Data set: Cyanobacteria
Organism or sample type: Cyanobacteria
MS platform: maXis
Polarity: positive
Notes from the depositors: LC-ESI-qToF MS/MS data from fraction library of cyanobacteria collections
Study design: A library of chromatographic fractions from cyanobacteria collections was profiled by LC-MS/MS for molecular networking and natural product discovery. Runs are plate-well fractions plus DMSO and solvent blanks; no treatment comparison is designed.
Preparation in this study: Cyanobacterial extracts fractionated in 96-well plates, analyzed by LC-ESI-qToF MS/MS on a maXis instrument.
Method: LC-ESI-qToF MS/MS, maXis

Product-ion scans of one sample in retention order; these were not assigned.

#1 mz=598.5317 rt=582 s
158.9803|440
221.1366|394
226.9567|569
246.2957|403
263.1204|642
264.9277|403
268.9652|468
297.9906|468
312.8480|413
313.3268|422
357.1523|413
368.4564|477
371.2881|486
380.2876|486
498.9365|440
506.2161|413
543.3727|422
560.8530|385
562.3779|385
566.8975|422
587.9156|394
588.8735|440
595.3956|514
595.9205|523
596.3768|496
596.4785|440
596.8187|422
596.9159|1000

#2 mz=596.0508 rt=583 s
184.9012|678
198.9600|750
200.9604|821
220.9325|732
226.9591|643
235.1331|554
252.8715|750
288.9175|696
299.0598|696
310.3087|786
311.8844|661
323.8888|1000
362.9279|732
388.8590|643
461.2884|696
504.9187|643
542.9183|803
550.7618|607
555.4518|661
587.4042|625
588.8300|714

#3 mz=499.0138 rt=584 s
83.9959|100
117.0849|82
122.8709|102
158.9655|277
174.1609|70
226.8808|84
226.9510|1000
227.9561|120
228.9612|125
267.9804|75
294.9438|127
362.7342|72
362.9252|290
362.9654|89
381.3113|91
385.2534|75
424.9115|89
430.8997|161
431.9250|156
449.1089|86
478.2572|93
495.5665|302
495.8386|200
496.2995|84
496.5722|125
496.8449|95
497.2774|75
497.3772|95

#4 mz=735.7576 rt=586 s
144.1120|287
162.1082|223
184.0849|218
201.9629|193
215.1795|248
226.9514|936
236.1472|713
320.8662|233
391.2952|228
405.2923|238
420.3344|213
456.3686|421
474.3759|906
475.3853|342
483.3898|213
498.1365|203
498.8946|218
500.3549|277
500.3943|1000
501.3858|218
501.4415|238
522.6149|356
596.7794|238
616.5238|203
647.5175|421
661.5513|188
733.5811|208
733.7992|297

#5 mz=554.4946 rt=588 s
128.9706|652
133.0884|554
194.1428|500
223.0970|478
226.9514|728
232.1353|511
241.2602|521
348.8827|532
395.8354|467
417.2204|554
417.2488|554
420.9678|478
504.5305|597
531.3492|478
535.5541|456
543.3920|543
543.8715|576
544.3897|511
549.4991|478
550.6003|489
551.2495|478
551.4097|511
551.6313|1000
551.8873|902
552.4031|565
552.4179|467
552.6292|880
552.8998|848

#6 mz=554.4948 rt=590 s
145.9646|522
188.1107|513
209.2297|442
216.9173|610
226.9540|593
232.1930|389
243.1617|372
265.9650|372
280.9615|363
283.9766|478
417.0052|433
417.2328|363
420.8886|433
470.3417|398
518.3176|372
518.8431|354
519.1696|407
519.3600|345
537.0105|451
543.3862|858
543.9769|354
551.3574|646
551.4155|663
551.6270|708
551.8956|522
552.3155|345
552.3911|1000
552.8893|805

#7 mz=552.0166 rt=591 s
214.1685|732
236.9224|678
253.2582|750
272.1896|732
369.2864|732
417.0134|643
429.2879|625
481.2614|661
482.2090|643
483.2670|661
487.3127|803
492.5492|643
516.5343|714
529.4890|732
539.5864|714
542.4048|1000
549.5907|821
550.3859|803

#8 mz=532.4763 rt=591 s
144.0740|651
173.1492|373
226.9521|357
236.2397|365
249.1615|437
258.2441|445
265.9005|389
270.9827|381
276.1571|461
315.1825|492
339.7963|397
362.9207|722
369.7872|429
395.7206|389
406.2630|468
416.8790|413
430.9038|508
446.8105|333
470.2292|341
471.8087|349
489.2117|381
506.3018|389
521.8588|580
529.3885|333
529.8221|453
529.8760|1000
530.5304|897
530.6017|357

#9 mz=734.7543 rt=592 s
70.9212|258
130.0870|234
158.9645|539
160.9638|287
200.9492|258
226.9494|533
236.1491|940
237.1519|251
261.1106|240
262.9174|234
294.9487|234
345.0767|234
396.8851|263
436.4825|234
438.3968|245
456.8765|281
459.2016|240
464.9200|234
466.7795|240
474.3766|1000
475.3815|275
500.3951|569
501.4035|341
514.8846|263
533.7137|240
647.5307|365
660.5734|240
732.5865|425

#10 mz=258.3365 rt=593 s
109.0966|109
113.1318|155
163.1752|178
168.9053|144
182.9129|149
196.0968|101
220.8738|152
234.0522|112
238.1858|109
241.2974|109
254.2439|158
256.2636|1000
256.2998|201

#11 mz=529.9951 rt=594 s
133.0885|374
210.1122|504
239.9856|282
249.1051|275
298.1733|450
320.8742|282
330.2513|305
438.4554|282
462.7648|336
464.8645|405
465.2245|298
485.3513|359
495.3351|366
497.8625|489
513.3421|313
521.3525|1000
521.8751|313
522.3570|374
526.6307|191
526.8231|267
527.1765|809
527.4010|786
527.4535|344

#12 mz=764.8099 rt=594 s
144.1074|157
162.1094|175
225.9801|164
226.9489|257
236.1497|382
237.1519|186
288.9047|157
329.2431|175
340.3026|179
382.0001|179
438.3926|232
466.2122|200
480.5759|164
481.3527|175
482.3857|300
483.3737|164
492.8753|236
492.9732|186
500.3954|1000
501.3954|275
502.3957|368
627.1155|179
628.8531|186
685.4470|239
760.6058|221
761.6018|228
762.6046|343
764.8029|161
